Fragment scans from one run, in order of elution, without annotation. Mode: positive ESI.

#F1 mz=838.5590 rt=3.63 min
838.5554	100
820.5427	33
802.5343	14
184.0728	14
779.4856	2
802.5847	1
632.3962	1
835.8788	1
655.4935	1

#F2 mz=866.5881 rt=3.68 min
866.5829	100
848.5745	43
830.5643	27
184.0738	12
848.6457	2
849.4445	1
698.4516	1
849.5455	1
807.4462	1
683.5076	1
807.4983	1
806.3963	1
683.4670	1

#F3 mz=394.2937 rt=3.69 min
195.1215	100
377.3270	91
150.0278	77
151.0286	77
149.0234	47
394.2934	31
169.0365	19
152.0300	15
170.0378	15
89.0623	12
57.0724	9
71.0875	6
89.0563	5
72.0938	2

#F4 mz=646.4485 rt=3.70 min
646.4456	100
369.3524	56
184.0754	33
239.1308	11
611.4236	10
383.3283	9
628.4717	7
391.2833	6
629.4822	5
279.1616	5
149.0188	5
147.1164	4
167.0354	3
368.3336	2
313.1433	2
135.1154	1

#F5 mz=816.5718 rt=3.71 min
816.5725	100
798.5579	25
184.0733	14
780.5409	2
716.4812	1
665.2573	1

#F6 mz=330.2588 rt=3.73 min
149.0231	100
91.0556	74
313.1430	57
205.0883	28
295.2246	25
239.0685	11
330.2626	9
277.2111	8
313.2268	6
165.1252	5
67.0578	4
313.2018	4
211.1370	4
267.2289	4
313.2630	3
259.2000	3
241.1899	3
225.2216	3

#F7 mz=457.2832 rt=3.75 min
457.2805	100
397.2885	67
323.2261	50
401.2247	45
415.3064	20
337.2402	17
415.2793	14
355.2571	12
341.2383	12
173.0440	12
345.1539	11
285.1747	7
440.2598	6
427.2540	4
399.8774	4
398.7775	4
375.1792	4
357.1715	4

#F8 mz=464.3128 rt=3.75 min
447.2873	100
423.3291	67
464.3100	46
181.0239	15
447.3471	11
441.3280	6
447.3815	5
341.0147	3
74.0968	3
370.3472	3
343.0143	3
67.0566	2
391.2810	2

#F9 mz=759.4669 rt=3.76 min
759.4721	100
524.2737	44
219.1746	41
468.2187	9
217.1560	8
741.5164	7
184.0719	6
630.3286	6
742.4517	6
306.1018	5
686.3856	5
401.3407	5
220.0950	4
401.1899	4
203.1417	3
741.5500	2
686.3554	2
630.3000	2

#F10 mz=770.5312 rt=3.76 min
752.5212	100
770.5289	100
184.0738	30
400.3618	3
752.9861	2

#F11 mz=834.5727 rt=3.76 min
817.5464	100
834.5718	34
761.4819	15
576.2684	10
632.3316	10
688.3916	8
660.3978	6
772.5243	4
716.4612	3
219.1742	3
336.1917	3
470.2279	3
554.3593	3
705.4180	3
498.2940	2
599.3782	2
526.2891	2

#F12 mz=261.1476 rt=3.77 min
98.9769	100
140.0062	39
158.9988	37
99.9799	25
159.9979	24
244.1547	16
226.1790	15
220.0628	15
141.0397	12
159.0499	10
201.0251	7
71.9596	6
160.0393	3
160.0500	3
159.0424	3
71.9513	2

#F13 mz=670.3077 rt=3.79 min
653.2807	100
597.2266	19
670.3101	13
652.3508	7
597.2045	7
653.3575	5
541.1662	4
329.1039	3
541.1829	3
279.0898	3
383.3470	2

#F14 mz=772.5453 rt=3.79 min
754.5361	100
772.5449	76
184.0732	22

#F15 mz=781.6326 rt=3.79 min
381.2974	100
781.6277	31
184.0732	9
423.3160	5
381.2346	4
413.2650	3
763.5391	3
677.2775	3
764.5710	2
763.4748	2

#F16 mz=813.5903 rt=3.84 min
413.2662	100
795.5341	40
184.0742	26
754.4706	14
630.4731	7
478.3905	5
778.4327	4
753.4179	3
796.4212	3
810.9143	3
796.5782	2
777.4839	2

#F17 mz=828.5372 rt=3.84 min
828.5388	100
810.5604	15
184.0729	11
792.5538	7
796.5477	4
660.4248	1
778.5450	1
769.4503	1
778.5146	1
645.4717	1
810.4771	1

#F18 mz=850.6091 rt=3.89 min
850.6048	100
832.5844	13
184.0717	11
814.5906	5
814.5615	5
791.4673	5
732.5368	4
833.5436	3
678.4705	2
592.2354	2
800.5819	2
777.4976	2
443.3094	2
718.5246	1
833.5176	1
833.5826	1
790.4849	1
777.4561	1

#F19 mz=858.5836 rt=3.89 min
858.5820	100
840.5711	21
184.0727	10
822.5615	4
804.5557	1
740.4803	1
524.3713	1

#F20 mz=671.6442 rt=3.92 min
336.3225	100
671.6353	52
319.2989	45
343.3354	23
369.3584	21
342.3329	13
369.3402	13
301.2881	13
370.3524	11
383.3329	10
654.2768	10
598.2484	9
629.3899	9
653.3770	9
654.4860	8
336.2603	7
653.4605	6
654.4453	6

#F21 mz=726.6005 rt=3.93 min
391.2826	100
149.0226	32
726.5926	10
279.1589	9
167.0345	9
261.1473	7
398.3037	4
113.1322	4
397.2880	4
414.2666	3
336.3264	3
369.3435	3
398.2867	3
335.2197	3
708.4807	3
673.5013	2
336.1303	2
691.4893	2

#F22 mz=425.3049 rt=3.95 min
425.2997	100
407.3150	30
364.9773	25
408.2241	25
240.1547	20
182.9782	20
407.3904	20
184.0706	13
167.0673	12
136.9705	10
245.1859	10
164.9682	10
141.0531	10
341.2393	9
172.9809	9
259.0369	8
135.1195	8
134.0830	8

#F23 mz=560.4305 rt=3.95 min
369.3511	100
560.4244	20
383.3432	3
367.3319	3
161.1301	3
147.1211	2
149.1307	2
543.3837	2
370.3613	2

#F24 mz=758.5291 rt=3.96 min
758.5398	100
740.5179	50
184.0730	20
741.4513	2
369.3430	2
698.4044	2
756.0658	1
413.2578	1
368.2079	1
429.0898	1
741.4944	1
391.2972	1

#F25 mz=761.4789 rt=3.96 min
743.5397	100
761.4692	20
184.0732	17
219.1745	13
726.4409	5
508.2764	4
744.4636	3
185.0743	3
632.3354	3
371.2385	2
369.3512	2

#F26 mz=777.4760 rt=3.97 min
219.1743	100
648.3292	80
524.2723	47
704.3880	38
759.5552	32
742.4413	20
179.1078	17
630.3173	16
686.3766	14
184.0697	11
217.1621	11
163.1102	8
185.0833	7
592.2595	6
536.2179	6
717.5184	6
346.1806	6
220.0974	6

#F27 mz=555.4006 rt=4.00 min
383.3306	100
555.3998	25
386.2932	15
372.1013	15
538.3882	11
541.0687	11
88.1150	5
201.1733	3
356.0759	3

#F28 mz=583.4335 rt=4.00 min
369.3582	100
583.4346	91
523.3668	20
565.4570	12
383.3331	11
119.0827	8
383.3101	7
184.0753	7
147.1151	5
59.0625	3

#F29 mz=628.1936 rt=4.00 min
355.0685	100
371.1012	96
628.1938	74
223.0635	32
445.1190	28
281.0522	27
369.3533	20
429.0879	19
267.0017	17
341.0159	15
297.0778	12
611.3250	9
389.1085	8
359.0198	6
383.3388	5
593.1588	5
611.1702	5
207.0327	4

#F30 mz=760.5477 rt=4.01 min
742.5351	100
760.5430	73
184.0732	21
370.3770	2

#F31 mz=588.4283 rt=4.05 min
369.3518	100
383.3333	17
571.3917	11
553.3828	10
161.1298	6
367.3377	6
571.4345	4
203.1780	4
553.3263	3
469.3416	3
147.1161	3
384.3471	2
570.4496	2
493.3949	2
263.2386	2
257.2168	2

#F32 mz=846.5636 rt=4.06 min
846.5621	100
828.5514	82
184.0733	18
663.4958	2

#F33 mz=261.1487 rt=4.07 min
98.9754	100
158.9964	36
140.0027	22
99.9777	19
159.0418	18
160.0367	17
159.9999	14
201.0647	13
141.0047	13
178.0511	13
141.0373	8
91.0551	5
56.9668	4
200.0244	3

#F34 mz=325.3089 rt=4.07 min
208.1662	100
226.1789	76
308.2561	76
180.1761	27
98.9761	20
93.0701	20
81.0719	18
107.0879	16
100.1164	15
71.0870	13
97.1001	5

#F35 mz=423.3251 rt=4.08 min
149.0244	100
88.1137	82
214.9903	70
233.0013	63
184.0720	56
388.3224	54
165.1009	53
196.9474	38
320.9877	31
123.1327	30
191.1137	28
165.0875	26
276.0276	23
205.1235	20
137.1305	8
137.0710	8
121.0997	8

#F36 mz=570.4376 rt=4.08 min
570.4353	100
177.0912	49
371.2136	10
383.3322	10
133.0650	4
369.3545	4
371.1931	3
553.4173	2
180.1051	2
212.2366	1
568.6104	1
553.3966	1

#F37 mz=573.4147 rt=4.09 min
370.3523	100
369.3529	34
384.3352	8
161.1299	6
556.4004	5
383.3302	5
259.2372	4
368.3361	3
428.7695	3
147.1118	3
59.0679	2
531.3398	2
513.2138	2
119.0857	2
369.3273	2
161.1401	2
243.2091	2

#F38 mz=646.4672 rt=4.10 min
369.3514	100
646.4659	70
629.3739	17
611.4563	10
467.3699	8
453.3673	6
391.2789	6
367.3443	5
184.0682	4
629.4500	4
371.3624	4
383.3369	4
611.4395	4
239.1265	4
233.2264	4
573.3120	4
629.4346	3
313.1642	3

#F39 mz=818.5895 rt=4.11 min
818.5853	100
800.5762	21
184.0730	14
759.4603	3
635.4623	2
782.5493	1

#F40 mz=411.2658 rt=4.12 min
411.2660	100
355.2014	58
175.0152	53
231.0780	32
394.3008	6
149.0204	6
150.0282	4
69.0740	3
394.2235	3
151.0264	3
125.1331	2
287.1421	2
57.0742	2
83.0846	2
280.1601	2
151.0372	2
299.1389	1
262.9916	1

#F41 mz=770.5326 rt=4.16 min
770.5297	100
752.5226	56
184.0732	21
369.3500	1
367.3415	1
735.5145	1

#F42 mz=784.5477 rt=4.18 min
766.5344	100
784.5527	98
184.0732	22
393.2969	6
394.2983	5
383.3286	3
414.2667	3
413.2646	3
367.3328	2
749.5431	2

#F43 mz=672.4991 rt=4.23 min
672.4992	100
369.3500	15
177.0900	13
637.4627	4
459.2589	2
184.0745	2
493.3822	2
479.3731	2
383.3328	2
506.3663	2
547.0190	2
655.3900	1
367.3382	1
655.4662	1
339.1769	1
655.3196	1
133.0638	1
559.0660	1

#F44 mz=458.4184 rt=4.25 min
329.1750	100
88.1135	92
458.4164	68
385.2365	55
441.2975	40
398.3034	35
416.3078	22
217.0502	19
273.1121	18
173.0463	14
221.1525	13
423.4027	11
397.3044	10
398.2844	7
111.0805	7
441.3238	7
301.1812	7
423.3513	7

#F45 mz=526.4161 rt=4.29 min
526.4110	100
177.0907	62
327.1812	27
133.0651	10
425.3097	6
509.3989	5
491.4481	3
509.4185	3
491.3705	3
491.3986	3
133.0866	3
102.1288	2
341.2968	2
184.0753	2

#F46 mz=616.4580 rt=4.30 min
369.3496	100
616.4598	54
598.4654	4
383.3626	4
243.2169	4
147.1224	4
203.1798	4
599.4244	4
368.3294	3
370.3539	3
367.3469	3
175.1532	3
581.4407	3

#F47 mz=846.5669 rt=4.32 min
846.5592	100
828.5506	57
184.0735	14
787.4814	4
663.4954	3
788.5446	2
814.5540	2

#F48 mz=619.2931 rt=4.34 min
619.2933	100
589.2726	13
370.3524	8
563.2290	5
533.2062	4
369.3496	4
398.3940	3
515.2970	3
383.3262	3
392.2893	2
117.0092	2
361.1625	1
407.1067	1
229.1926	1
417.2183	1
479.3276	1
602.4537	1
473.2592	1

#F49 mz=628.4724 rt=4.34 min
628.4652	100
177.0908	17
569.3552	14
369.3507	11
371.1017	5
611.4331	4
383.3278	4
355.0698	4
355.2115	3
415.2281	3
467.3734	2
445.1181	2
133.0654	2
223.0648	2
367.3363	2
281.0473	2
611.4829	2
104.1071	2

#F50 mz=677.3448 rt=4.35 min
677.3497	100
59.0625	9
617.1759	8
367.3416	5
617.3831	5
660.4480	4
589.2722	4
617.2006	3
287.0836	2
184.0720	2
265.0189	1
619.4255	1
370.3543	1

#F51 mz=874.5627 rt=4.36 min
874.5685	100
856.5737	19
812.5110	12
184.0730	10
816.5686	4
838.5480	2
814.5456	1
678.4368	1
648.4277	1
574.2748	1
813.5221	1
534.2787	1

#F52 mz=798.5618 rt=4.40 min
780.5513	100
798.5576	71
391.2830	22
184.0731	20
739.4772	5
149.0233	4
615.4850	2
279.1585	2

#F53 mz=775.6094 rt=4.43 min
757.5550	100
184.0736	21
185.0765	4

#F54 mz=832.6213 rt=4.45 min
756.5511	100
774.5618	64
184.0739	25
814.5635	21
800.5803	16
782.5641	12
773.5308	3
773.4596	2
649.5132	2
797.5387	2
804.5427	2
814.6146	2

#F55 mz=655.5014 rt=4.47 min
638.3083	100
582.2437	32
638.4504	13
344.3517	13
581.2402	10
526.1822	8
383.3286	7
384.3286	6
369.3514	6
370.3578	6
637.4848	5
595.3180	4
337.0253	3
411.3626	3
602.4590	3
525.1780	3
620.4729	2
382.2263	2

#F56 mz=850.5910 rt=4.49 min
832.5808	100
850.5907	84
184.0729	20

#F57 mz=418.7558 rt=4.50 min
341.1780	100
418.7581	49
359.1909	44
184.0716	24
360.3313	20
383.3285	18
377.1940	18
409.7443	15
125.0013	14
359.2093	11
401.2850	11
86.0975	9
365.3202	8
295.2090	7
355.3289	5
350.3344	5
401.3232	3
345.3005	2

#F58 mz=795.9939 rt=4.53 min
778.5364	100
184.0733	94
613.4841	15
737.4610	13
737.4884	12
612.4629	8
777.5359	6
736.4445	5
756.5500	5
736.4725	4
777.5754	4
627.4033	3
613.5142	3
793.9883	3
613.4553	3
457.3267	3
367.3421	3
777.6028	3

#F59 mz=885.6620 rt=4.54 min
780.5524	100
798.5645	89
625.5215	50
184.0735	16
341.3061	12
825.5812	6
827.5913	5
867.5821	5
809.5869	4
583.3199	4
826.5721	4
341.2458	3
854.5098	3
832.5191	3
820.5377	3
824.5143	3
867.6252	3
267.2090	3

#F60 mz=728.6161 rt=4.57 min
391.2840	100
149.0234	32
279.1596	11
167.0340	10
261.1483	4
113.1330	3
728.6158	2

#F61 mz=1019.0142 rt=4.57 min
344.3501	100
681.6824	92
1019.0171	20
343.3484	4

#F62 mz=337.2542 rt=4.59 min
337.2548	100
59.0662	9
279.0836	5
319.2438	5
321.3132	5
319.2531	5
209.1310	5
279.0985	4
216.9523	4
98.9795	3
319.2685	3
179.1194	2
320.2666	1
274.9733	1

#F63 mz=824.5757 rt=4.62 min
806.5654	100
824.5755	50
184.0737	21

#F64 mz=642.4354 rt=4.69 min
625.3198	100
625.4074	49
642.4349	30
505.3499	20
369.3490	17
385.2932	12
513.1923	11
569.2596	10
512.1917	10
119.0859	9
509.1812	8
453.1238	7
568.2581	5
621.3022	5
487.3362	5
367.3322	5
239.2368	4
565.2415	4

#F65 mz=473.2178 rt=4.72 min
417.1595	100
473.2207	56
361.1943	12
361.0945	7
147.0213	7
417.2566	6
305.1294	5
165.0314	4
305.0322	4
229.0018	4
249.0696	3
159.0217	2
147.1176	2
279.1148	2
335.1683	2

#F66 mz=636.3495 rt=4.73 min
621.2956	100
619.2907	56
621.3293	48
383.3300	34
565.2208	30
619.4435	29
565.2461	27
367.3325	24
369.3498	22
219.1717	21
219.1812	14
173.1650	10
279.1219	10
335.1765	3
268.1058	3

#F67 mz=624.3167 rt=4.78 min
624.3172	100
512.1922	15
568.2535	13
511.1884	11
567.2534	4
455.1264	3
456.1294	3
369.3517	3
510.1862	3
336.1803	2
337.1829	2
280.1194	2
223.0501	2
224.0548	2
281.1185	2
225.0570	1
272.2086	1
454.1268	1

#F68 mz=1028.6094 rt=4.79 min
621.3071	100
638.3337	37
1028.6096	12
565.2455	8
509.1826	4

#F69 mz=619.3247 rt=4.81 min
383.3307	100
384.3397	59
370.3562	36
337.1608	18
602.4786	16
367.3510	15
542.4448	15
584.4226	12
369.3545	10
426.3805	10
601.3868	10
563.2208	9
509.1789	9
584.4124	7
509.2022	7
271.2028	6
471.3515	6
243.2140	6

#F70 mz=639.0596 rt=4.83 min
622.3115	100
566.2504	33
510.1879	31
509.1847	22
621.3091	21
565.2473	11
454.1262	10
453.1225	8
336.1810	7
335.1776	7
279.1147	7
223.0521	6
280.1182	5
272.2092	4
271.2058	4
224.0553	3
215.1427	2

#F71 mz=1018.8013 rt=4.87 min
369.3506	100
1018.8025	18
518.4198	16
501.3931	12
621.3087	4

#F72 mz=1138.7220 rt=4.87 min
621.3093	100
638.3349	54
1138.7157	22
565.2458	5
509.1821	3

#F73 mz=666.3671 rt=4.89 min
666.3667	100
621.3102	64
631.4847	8
509.1847	7
531.4028	7
491.3718	6
565.2452	5
613.4839	5
337.2739	2
369.3545	2
383.3309	2
453.1270	2
619.3081	1
279.1139	1

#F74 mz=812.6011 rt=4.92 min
794.5686	100
184.0738	20

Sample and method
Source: Rattus norvegicus
Sample: genotype: low capacity runner; treatment: ad libitum feeding; time: 52 weeks of diet; method: reversed phase LC-QTOF; feeding state: Fed; material: plasma
Project: Metabolomics Workbench ST000758 - GNPS - Effects of caloric restriction in HCR/LCR rats
